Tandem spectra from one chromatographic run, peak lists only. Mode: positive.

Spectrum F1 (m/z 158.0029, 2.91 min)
Peak m/z;Rel. Int.
56.9655;0.04
60.9869;0.03
78.9975;0.24
84.9602;0.03
97.0079;0.68
106.9922;0.61
120.0239;0.04
125.0025;1.00
130.0079;0.05
148.0184;0.07

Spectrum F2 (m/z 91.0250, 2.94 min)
Peak m/z;Rel. Int.
56.9655;1.00
70.0130;0.05
77.0132;0.04
79.0183;0.17
88.0232;0.03

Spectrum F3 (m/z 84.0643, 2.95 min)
Peak m/z;Rel. Int.
56.0502;1.00
60.9583;0.08

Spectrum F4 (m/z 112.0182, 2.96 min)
Peak m/z;Rel. Int.
56.9655;0.31
61.0403;0.13
68.0080;0.22
70.0657;0.04
70.9425;0.09
77.0133;0.61
86.0183;0.25
88.0046;0.05
89.0023;1.00
98.0075;0.64

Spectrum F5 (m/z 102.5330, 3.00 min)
Peak m/z;Rel. Int.
56.9655;1.00
70.0131;0.12
79.0183;0.43
88.0235;0.25

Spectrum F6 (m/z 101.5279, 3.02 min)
Peak m/z;Rel. Int.
56.9655;1.00
70.0131;0.18
79.0183;0.54
88.0235;0.16

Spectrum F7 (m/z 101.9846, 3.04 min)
Peak m/z;Rel. Int.
56.9655;1.00
70.0131;0.14
79.0183;0.53
88.0235;0.24

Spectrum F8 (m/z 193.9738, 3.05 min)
Peak m/z;Rel. Int.
58.0658;0.25
107.0493;0.18
135.0440;1.00

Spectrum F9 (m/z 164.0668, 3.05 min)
Peak m/z;Rel. Int.
56.9654;0.10
82.0140;0.21
84.9601;0.09
100.0246;1.00
117.9660;0.10
118.0348;0.21
123.0403;0.13
140.9819;0.18
141.0247;0.57
164.0700;0.07

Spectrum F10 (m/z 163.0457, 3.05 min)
Peak m/z;Rel. Int.
80.9455;0.35
84.9601;0.16
98.9559;0.12
105.0338;0.04
116.9663;0.61
122.0192;0.06
138.0342;0.06
139.9820;1.00
140.0296;0.92
163.0457;0.39

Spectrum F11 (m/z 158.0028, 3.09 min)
Peak m/z;Rel. Int.
56.9655;0.05
60.9872;0.02
78.9975;0.24
97.0079;0.70
106.9921;0.62
120.0234;0.05
125.0025;1.00
130.0077;0.07
148.0181;0.08
158.0030;0.03

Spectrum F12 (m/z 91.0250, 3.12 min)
Peak m/z;Rel. Int.
54.0489;0.04
56.9655;1.00
79.0184;0.23
88.0235;0.05

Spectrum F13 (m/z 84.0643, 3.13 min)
Peak m/z;Rel. Int.
56.0502;1.00
60.9584;0.09
67.0547;0.02

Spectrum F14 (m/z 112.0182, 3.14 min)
Peak m/z;Rel. Int.
56.9654;0.41
61.0403;0.20
68.0080;0.27
70.9424;0.17
77.0132;0.80
84.0450;0.05
86.0186;0.35
88.0047;0.07
89.0022;1.00
98.0076;0.59

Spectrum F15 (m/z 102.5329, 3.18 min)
Peak m/z;Rel. Int.
56.9655;1.00
70.0131;0.10
79.0184;0.49
88.0235;0.19

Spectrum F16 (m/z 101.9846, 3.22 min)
Peak m/z;Rel. Int.
56.9655;1.00
70.0131;0.15
79.0183;0.57
88.0235;0.24

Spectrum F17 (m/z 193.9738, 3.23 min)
Peak m/z;Rel. Int.
58.0658;0.26
107.0493;0.18
135.0439;1.00

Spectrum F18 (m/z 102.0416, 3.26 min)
Peak m/z;Rel. Int.
56.9655;1.00
70.0131;0.14
79.0183;0.50
88.0235;0.23

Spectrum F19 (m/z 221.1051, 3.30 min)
Peak m/z;Rel. Int.
84.9601;0.02
90.9770;0.35
156.9742;0.13
174.9848;1.00
179.9900;0.07
198.0008;0.39

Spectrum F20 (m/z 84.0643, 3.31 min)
Peak m/z;Rel. Int.
56.0502;1.00
57.0706;0.46
67.0547;0.03

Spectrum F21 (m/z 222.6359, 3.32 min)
Peak m/z;Rel. Int.
72.0813;0.57
158.9696;0.07
174.9849;0.04
176.9804;1.00
181.9856;0.07
193.1221;0.04
194.9910;0.14
199.9964;0.71
211.1276;0.04
212.0955;0.06

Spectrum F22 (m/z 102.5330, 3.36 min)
Peak m/z;Rel. Int.
56.9655;1.00
70.0131;0.09
79.0184;0.42
88.0236;0.16

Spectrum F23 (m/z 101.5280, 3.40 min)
Peak m/z;Rel. Int.
56.0583;0.03
56.9655;1.00
58.0739;0.02
70.0131;0.19
79.0183;0.54
84.0529;0.03
88.0235;0.17

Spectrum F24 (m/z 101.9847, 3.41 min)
Peak m/z;Rel. Int.
56.9655;1.00
70.0132;0.15
79.0184;0.53
88.0235;0.21

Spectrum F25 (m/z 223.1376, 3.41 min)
Peak m/z;Rel. Int.
72.0813;1.00
73.0847;0.05
158.9697;0.07
176.9805;0.89
181.9857;0.08
193.1223;0.06
194.9911;0.11
199.9964;0.64
211.1277;0.06
212.0955;0.10

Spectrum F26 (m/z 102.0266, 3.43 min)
Peak m/z;Rel. Int.
56.9655;1.00
70.0132;0.14
79.0184;0.52
88.0236;0.24

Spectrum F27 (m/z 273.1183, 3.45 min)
Peak m/z;Rel. Int.
72.0814;0.59
84.9602;0.19
90.9771;0.11
178.1201;0.13
203.9344;0.17
205.1310;1.00
208.9260;0.05
212.9398;0.05
217.9313;0.23
226.9359;0.11

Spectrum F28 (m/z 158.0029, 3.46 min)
Peak m/z;Rel. Int.
56.9654;0.04
72.0813;0.03
78.9975;0.25
97.0079;0.66
106.9921;0.58
120.0232;0.04
125.0025;1.00
130.0078;0.08
148.0184;0.09
158.0022;0.03

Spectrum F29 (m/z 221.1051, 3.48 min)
Peak m/z;Rel. Int.
56.9654;0.03
72.0814;0.02
90.9770;0.32
156.9742;0.12
174.9848;1.00
175.0263;0.04
179.9902;0.08
198.0008;0.40
221.1062;0.04

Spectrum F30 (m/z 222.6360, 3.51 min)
Peak m/z;Rel. Int.
72.0813;0.61
158.9698;0.06
174.9847;0.04
176.9804;1.00
181.9857;0.08
193.1226;0.04
194.9910;0.12
199.9964;0.66
211.1278;0.04
212.0954;0.07

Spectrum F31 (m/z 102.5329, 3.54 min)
Peak m/z;Rel. Int.
56.9655;1.00
70.0131;0.12
71.0606;0.03
79.0184;0.35
88.0235;0.21

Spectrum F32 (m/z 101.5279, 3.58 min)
Peak m/z;Rel. Int.
56.9655;1.00
70.0131;0.19
79.0183;0.53
88.0235;0.15

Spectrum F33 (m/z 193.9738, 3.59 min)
Peak m/z;Rel. Int.
56.9656;0.03
58.0658;0.27
107.0494;0.18
135.0440;1.00

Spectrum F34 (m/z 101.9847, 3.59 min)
Peak m/z;Rel. Int.
56.9655;1.00
70.0131;0.14
79.0184;0.56
88.0235;0.25

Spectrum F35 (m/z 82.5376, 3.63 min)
Peak m/z;Rel. Int.
55.0550;1.00
56.9656;0.34
71.0296;0.45
80.0348;0.06

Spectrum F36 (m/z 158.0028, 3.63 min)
Peak m/z;Rel. Int.
56.9654;0.04
60.9872;0.02
78.9975;0.21
97.0079;0.63
106.9922;0.58
120.0238;0.05
125.0025;1.00
130.0078;0.08
148.0184;0.09
158.0028;0.02

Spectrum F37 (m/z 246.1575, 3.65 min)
Peak m/z;Rel. Int.
52.0034;0.02
81.0287;0.02
84.9601;0.04
175.0005;0.10
178.1199;0.12
194.9434;0.03
205.1310;1.00
222.8965;0.02

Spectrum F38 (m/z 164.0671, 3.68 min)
Peak m/z;Rel. Int.
56.9656;0.09
82.0141;0.21
100.0246;1.00
118.0350;0.32
120.0329;0.14
123.0402;0.13
129.0382;0.13
140.0294;0.09
140.9819;0.13
141.0248;0.44

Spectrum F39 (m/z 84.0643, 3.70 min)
Peak m/z;Rel. Int.
56.0502;1.00
57.0705;0.15

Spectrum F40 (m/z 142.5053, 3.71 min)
Peak m/z;Rel. Int.
60.9584;0.18
60.9872;0.09
72.9376;0.02
78.9974;0.12
97.0079;0.35
102.0135;0.10
113.9638;0.06
120.0236;1.00
138.0338;0.03

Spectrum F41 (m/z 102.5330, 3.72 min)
Peak m/z;Rel. Int.
56.9655;1.00
70.0130;0.11
79.0183;0.42
88.0235;0.23

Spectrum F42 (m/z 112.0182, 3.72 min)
Peak m/z;Rel. Int.
56.9655;0.58
61.0403;0.19
68.0082;0.36
70.9424;0.07
77.0133;1.00
86.0184;0.33
88.0045;0.06
89.0023;0.81
95.0243;0.05
98.0073;0.31

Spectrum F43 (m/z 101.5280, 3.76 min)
Peak m/z;Rel. Int.
56.9655;1.00
70.0131;0.20
79.0183;0.58
88.0235;0.16

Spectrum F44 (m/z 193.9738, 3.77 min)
Peak m/z;Rel. Int.
56.9656;0.02
58.0658;0.27
107.0493;0.20
135.0440;1.00

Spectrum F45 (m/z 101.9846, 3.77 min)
Peak m/z;Rel. Int.
56.9655;1.00
70.0131;0.16
79.0184;0.55
88.0235;0.23

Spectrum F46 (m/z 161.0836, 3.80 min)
Peak m/z;Rel. Int.
56.9654;0.24
60.9584;0.14
78.9504;0.06
84.9603;0.18
113.9633;0.10
114.9708;0.18
119.9572;0.06
120.0238;0.07
137.9867;0.38
138.0340;1.00

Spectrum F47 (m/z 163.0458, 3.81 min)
Peak m/z;Rel. Int.
80.9455;0.19
84.9601;0.08
98.9556;0.05
105.0340;0.06
116.9663;0.27
122.0192;0.06
138.0342;0.07
139.9820;0.53
140.0297;1.00
163.0456;0.49

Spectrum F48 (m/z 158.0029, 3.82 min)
Peak m/z;Rel. Int.
56.9655;0.05
78.9975;0.23
97.0079;0.66
106.9921;0.60
120.0236;0.05
125.0025;1.00
130.0079;0.10
148.0182;0.10
158.0027;0.02

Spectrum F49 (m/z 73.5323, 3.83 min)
Peak m/z;Rel. Int.
56.0502;1.00
57.0341;0.33

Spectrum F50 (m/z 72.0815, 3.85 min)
Peak m/z;Rel. Int.
53.0393;0.01
55.0549;0.42
56.0502;0.01
57.0580;0.12
72.0813;1.00

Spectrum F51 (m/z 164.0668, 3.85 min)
Peak m/z;Rel. Int.
56.9654;0.04
82.0141;0.18
100.0246;1.00
117.9660;0.03
118.0351;0.27
123.0406;0.19
140.0296;0.06
140.9823;0.09
141.0247;0.45
164.0696;0.03

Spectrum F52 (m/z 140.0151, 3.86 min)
Peak m/z;Rel. Int.
56.9655;0.28
74.0969;1.00
80.9456;0.03
114.0890;0.08
116.9651;0.15
116.9724;0.07

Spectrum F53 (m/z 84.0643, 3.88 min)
Peak m/z;Rel. Int.
55.0548;0.03
56.0502;1.00
57.0705;0.05

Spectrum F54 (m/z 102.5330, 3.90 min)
Peak m/z;Rel. Int.
56.9655;1.00
70.0131;0.11
79.0184;0.40
88.0235;0.20

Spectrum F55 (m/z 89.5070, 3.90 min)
Peak m/z;Rel. Int.
61.0290;0.42
72.0449;0.12
72.0813;1.00

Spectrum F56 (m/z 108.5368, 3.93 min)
Peak m/z;Rel. Int.
56.9655;0.37
67.0550;0.36
77.0016;0.08
86.0068;1.00
95.0119;0.12
95.0312;0.10

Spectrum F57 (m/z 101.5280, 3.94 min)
Peak m/z;Rel. Int.
56.9654;1.00
70.0131;0.19
79.0183;0.54
88.0235;0.16

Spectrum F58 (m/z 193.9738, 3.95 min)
Peak m/z;Rel. Int.
58.0658;0.23
107.0494;0.19
135.0440;1.00

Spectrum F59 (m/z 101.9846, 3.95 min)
Peak m/z;Rel. Int.
56.9655;1.00
70.0131;0.15
79.0183;0.48
88.0235;0.22

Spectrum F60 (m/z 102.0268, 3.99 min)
Peak m/z;Rel. Int.
56.9655;1.00
70.0131;0.16
79.0183;0.54
88.0235;0.27

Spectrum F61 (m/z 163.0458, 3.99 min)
Peak m/z;Rel. Int.
80.9456;0.16
84.9602;0.06
98.9560;0.04
105.0337;0.04
116.9663;0.27
122.0191;0.08
138.0342;0.07
139.9820;0.47
140.0297;1.00
163.0458;0.50

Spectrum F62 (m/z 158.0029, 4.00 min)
Peak m/z;Rel. Int.
56.9655;0.06
78.9975;0.28
97.0079;0.62
106.9922;0.61
112.1121;0.02
120.0237;0.06
125.0025;1.00
130.0077;0.10
148.0183;0.11
158.0023;0.03

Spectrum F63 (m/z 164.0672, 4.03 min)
Peak m/z;Rel. Int.
82.0141;0.23
100.0246;1.00
102.0917;0.03
116.9662;0.03
118.0349;0.25
123.0404;0.17
140.0297;0.04
140.9821;0.10
141.0245;0.45
141.0504;0.04

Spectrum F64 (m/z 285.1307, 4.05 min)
Peak m/z;Rel. Int.
73.0316;0.02
84.9603;0.03
92.0496;0.02
108.0444;0.10
130.0170;0.02
156.0112;0.17
213.0728;0.06
238.9525;0.02
249.8633;0.01
285.1303;1.00

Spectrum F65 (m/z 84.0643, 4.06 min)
Peak m/z;Rel. Int.
52.9821;0.03
56.0502;1.00
57.0705;0.05
62.0144;0.03

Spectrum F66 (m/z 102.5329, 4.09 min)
Peak m/z;Rel. Int.
56.9655;1.00
70.0132;0.10
79.0184;0.48
88.0235;0.19

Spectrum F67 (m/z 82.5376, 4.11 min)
Peak m/z;Rel. Int.
54.9524;0.17
55.0549;1.00
56.9655;0.85
71.0297;0.29

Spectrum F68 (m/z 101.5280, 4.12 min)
Peak m/z;Rel. Int.
56.9655;1.00
70.0131;0.18
79.0183;0.52
88.0235;0.15

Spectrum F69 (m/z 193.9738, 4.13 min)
Peak m/z;Rel. Int.
58.0658;0.27
107.0493;0.17
135.0440;1.00

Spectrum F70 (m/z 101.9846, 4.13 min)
Peak m/z;Rel. Int.
56.9655;1.00
70.0131;0.13
79.0184;0.48
88.0235;0.20

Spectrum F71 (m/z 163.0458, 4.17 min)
Peak m/z;Rel. Int.
80.9455;0.14
84.9601;0.05
116.9662;0.22
117.0700;0.06
122.0191;0.05
138.0339;0.07
139.9820;0.38
140.0296;1.00
145.0649;0.07
163.0457;0.49

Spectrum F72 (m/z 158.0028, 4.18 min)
Peak m/z;Rel. Int.
56.9655;0.06
78.9975;0.23
97.0079;0.68
106.9921;0.61
112.1121;0.04
120.0236;0.06
125.0025;1.00
130.0079;0.11
148.0184;0.11
158.0025;0.04

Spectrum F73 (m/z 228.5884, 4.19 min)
Peak m/z;Rel. Int.
56.9655;0.27
107.0495;0.13
131.0015;0.12
135.0804;0.40
165.0565;0.11
171.0565;0.31
180.0618;0.36
199.0695;0.17
208.0748;1.00
217.0801;0.16

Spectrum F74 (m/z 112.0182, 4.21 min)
Peak m/z;Rel. Int.
56.9655;0.56
61.0405;0.23
68.0079;0.22
77.0133;0.93
84.0810;0.09
86.0185;0.25
89.0023;1.00
98.0076;0.76
101.0109;0.06
112.0189;0.06

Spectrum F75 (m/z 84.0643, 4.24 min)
Peak m/z;Rel. Int.
56.0502;1.00
57.0706;0.04
67.0548;0.03

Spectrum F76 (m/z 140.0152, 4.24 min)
Peak m/z;Rel. Int.
56.9655;0.29
57.9354;0.04
74.0969;1.00
80.9453;0.03
114.0887;0.12
116.9661;0.09
116.9729;0.05

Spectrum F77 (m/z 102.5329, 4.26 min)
Peak m/z;Rel. Int.
56.9655;1.00
70.0130;0.13
79.0183;0.41
88.0235;0.22

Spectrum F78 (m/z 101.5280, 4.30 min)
Peak m/z;Rel. Int.
56.9655;1.00
70.0131;0.18
79.0183;0.52
88.0235;0.16

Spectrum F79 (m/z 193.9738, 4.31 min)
Peak m/z;Rel. Int.
56.9655;0.02
58.0658;0.24
107.0493;0.17
135.0440;1.00

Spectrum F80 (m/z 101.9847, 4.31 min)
Peak m/z;Rel. Int.
56.9655;1.00
70.0131;0.13
79.0184;0.51
88.0235;0.26

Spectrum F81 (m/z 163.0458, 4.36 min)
Peak m/z;Rel. Int.
80.9456;0.10
84.9601;0.04
98.9559;0.03
105.0338;0.12
116.9662;0.19
122.0191;0.08
138.0340;0.07
139.9820;0.32
140.0297;1.00
163.0457;0.51

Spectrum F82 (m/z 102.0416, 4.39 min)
Peak m/z;Rel. Int.
56.9655;1.00
70.0131;0.14
79.0184;0.52
88.0235;0.20

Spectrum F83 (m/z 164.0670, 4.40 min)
Peak m/z;Rel. Int.
82.0142;0.15
100.0246;1.00
106.0370;0.11
118.0349;0.28
120.1023;0.04
123.0404;0.18
140.0296;0.10
140.9821;0.10
141.0244;0.31
141.0335;0.05

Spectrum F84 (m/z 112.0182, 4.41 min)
Peak m/z;Rel. Int.
56.9655;0.53
61.0403;0.11
68.0081;0.30
73.0316;0.06
77.0133;1.00
84.0811;0.07
86.0185;0.22
88.0234;0.09
89.0023;0.87
98.0075;0.42

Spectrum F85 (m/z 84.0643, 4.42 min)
Peak m/z;Rel. Int.
56.0502;1.00
57.0706;0.03

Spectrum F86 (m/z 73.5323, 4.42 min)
Peak m/z;Rel. Int.
50.7888;0.07
56.0502;1.00
57.0342;0.29
61.5842;0.07

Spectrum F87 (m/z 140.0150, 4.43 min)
Peak m/z;Rel. Int.
56.9655;0.26
57.9355;0.03
74.0969;1.00
114.0892;0.11
116.9661;0.08
116.9722;0.08

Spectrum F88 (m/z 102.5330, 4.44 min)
Peak m/z;Rel. Int.
56.9655;1.00
70.0132;0.11
79.0183;0.43
88.0235;0.22

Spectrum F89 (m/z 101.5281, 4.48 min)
Peak m/z;Rel. Int.
56.9655;1.00
70.0131;0.18
79.0183;0.51
88.0235;0.16

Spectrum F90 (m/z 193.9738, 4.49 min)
Peak m/z;Rel. Int.
58.0658;0.25
107.0493;0.19
135.0440;1.00

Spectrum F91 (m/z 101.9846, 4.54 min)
Peak m/z;Rel. Int.
56.9655;1.00
70.0131;0.17
79.0184;0.54
88.0235;0.22

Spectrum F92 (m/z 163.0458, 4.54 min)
Peak m/z;Rel. Int.
80.9454;0.09
84.9599;0.05
98.9562;0.02
105.0337;0.31
116.9663;0.15
122.0189;0.07
138.0341;0.07
139.9820;0.27
140.0297;1.00
163.0457;0.50

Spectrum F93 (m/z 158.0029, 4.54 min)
Peak m/z;Rel. Int.
56.9654;0.04
78.9976;0.25
97.0079;0.69
106.9922;0.60
112.0757;0.04
112.1123;0.05
120.0238;0.07
125.0026;1.00
130.0079;0.15
148.0184;0.12

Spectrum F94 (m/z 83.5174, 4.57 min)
Peak m/z;Rel. Int.
53.6781;0.17
56.0501;1.00
72.3683;0.27
73.4209;0.18

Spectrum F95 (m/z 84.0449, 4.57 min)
Peak m/z;Rel. Int.
56.0502;0.20
84.0448;1.00

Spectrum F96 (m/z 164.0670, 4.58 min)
Peak m/z;Rel. Int.
82.0143;0.19
100.0246;1.00
102.0915;0.03
118.0350;0.23
123.0403;0.17
140.0296;0.07
140.9821;0.09
141.0244;0.30
141.0329;0.04
141.0511;0.03

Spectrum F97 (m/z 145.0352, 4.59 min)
Peak m/z;Rel. Int.
60.9871;0.04
78.9975;0.06
84.9600;0.02
97.0079;0.11
104.0087;0.04
121.9662;0.04
122.0192;1.00
145.0350;0.12

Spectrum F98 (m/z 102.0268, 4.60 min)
Peak m/z;Rel. Int.
56.9655;1.00
70.0131;0.17
79.0183;0.47
88.0235;0.24

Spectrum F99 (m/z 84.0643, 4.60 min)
Peak m/z;Rel. Int.
55.0549;0.05
56.0502;1.00
66.9561;0.03

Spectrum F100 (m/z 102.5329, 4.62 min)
Peak m/z;Rel. Int.
56.9655;1.00
70.0131;0.13
79.0183;0.43
88.0235;0.22

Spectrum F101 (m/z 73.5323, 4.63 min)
Peak m/z;Rel. Int.
56.0502;1.00
57.0342;0.35
61.8189;0.07
63.0405;0.07
70.9388;0.11
70.9422;0.22

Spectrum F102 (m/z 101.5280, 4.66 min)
Peak m/z;Rel. Int.
56.9654;1.00
70.0131;0.18
79.0183;0.51
88.0235;0.16

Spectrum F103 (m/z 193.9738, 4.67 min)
Peak m/z;Rel. Int.
56.9655;0.03
58.0658;0.27
107.0493;0.19
135.0440;1.00

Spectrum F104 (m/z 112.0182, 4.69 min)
Peak m/z;Rel. Int.
55.0777;0.05
56.9654;0.36
61.0403;0.22
68.0080;0.35
70.9426;0.05
77.0133;1.00
86.0185;0.28
89.0024;0.83
98.0076;0.28
100.1257;0.05

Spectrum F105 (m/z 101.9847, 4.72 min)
Peak m/z;Rel. Int.
56.9655;1.00
70.0131;0.12
79.0183;0.48
88.0235;0.24

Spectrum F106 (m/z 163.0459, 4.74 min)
Peak m/z;Rel. Int.
56.9655;0.03
80.9455;0.09
84.9600;0.05
105.0338;0.07
116.9662;0.11
122.0191;0.07
138.0336;0.07
139.9821;0.25
140.0297;1.00
163.0457;0.57

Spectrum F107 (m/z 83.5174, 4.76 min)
Peak m/z;Rel. Int.
55.0550;0.98
56.0502;1.00
66.0336;0.66

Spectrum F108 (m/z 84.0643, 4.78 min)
Peak m/z;Rel. Int.
56.0502;1.00
67.0548;0.04

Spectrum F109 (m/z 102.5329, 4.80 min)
Peak m/z;Rel. Int.
56.9655;1.00
70.0132;0.12
79.0184;0.38
88.0236;0.23

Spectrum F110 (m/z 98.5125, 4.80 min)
Peak m/z;Rel. Int.
56.9655;1.00

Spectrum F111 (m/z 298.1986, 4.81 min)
Peak m/z;Rel. Int.
81.0190;1.00
84.9600;0.18
94.0265;0.42
150.0886;0.10
164.1042;0.11
178.1208;0.17
221.1747;0.38
232.9273;0.14
236.1619;0.25
298.1963;0.17

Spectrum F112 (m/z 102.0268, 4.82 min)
Peak m/z;Rel. Int.
56.9655;1.00
70.0131;0.14
79.0184;0.58
88.0236;0.23

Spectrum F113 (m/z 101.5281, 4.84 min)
Peak m/z;Rel. Int.
56.9655;1.00
70.0131;0.17
79.0184;0.49
88.0235;0.15

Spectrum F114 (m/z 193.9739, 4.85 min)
Peak m/z;Rel. Int.
58.0658;0.26
107.0493;0.20
135.0440;1.00
152.9469;0.02
170.9574;0.02

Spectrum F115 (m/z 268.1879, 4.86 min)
Peak m/z;Rel. Int.
155.1067;0.02
199.1304;0.02
206.0861;0.02
234.9519;0.09
244.9351;0.15
244.9568;0.03
250.1769;0.43
268.1874;1.00

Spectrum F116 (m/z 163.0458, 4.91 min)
Peak m/z;Rel. Int.
80.9455;0.08
84.9601;0.05
105.0339;0.07
116.9663;0.14
122.0191;0.07
138.0340;0.09
139.9820;0.23
140.0297;1.00
163.0457;0.54

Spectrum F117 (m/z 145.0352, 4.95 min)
Peak m/z;Rel. Int.
60.9871;0.05
62.9296;0.02
78.9975;0.07
97.0079;0.11
104.0089;0.04
121.9662;0.05
122.0193;1.00
140.0301;0.02
145.0350;0.13

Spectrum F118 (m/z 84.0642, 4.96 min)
Peak m/z;Rel. Int.
56.0502;1.00
56.9675;0.03
69.9796;0.28

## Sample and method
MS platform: Q Exactive Plus
Run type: blank
Method: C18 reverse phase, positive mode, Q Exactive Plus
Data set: Universtiy of Oklahoma USA soils 2019
Repository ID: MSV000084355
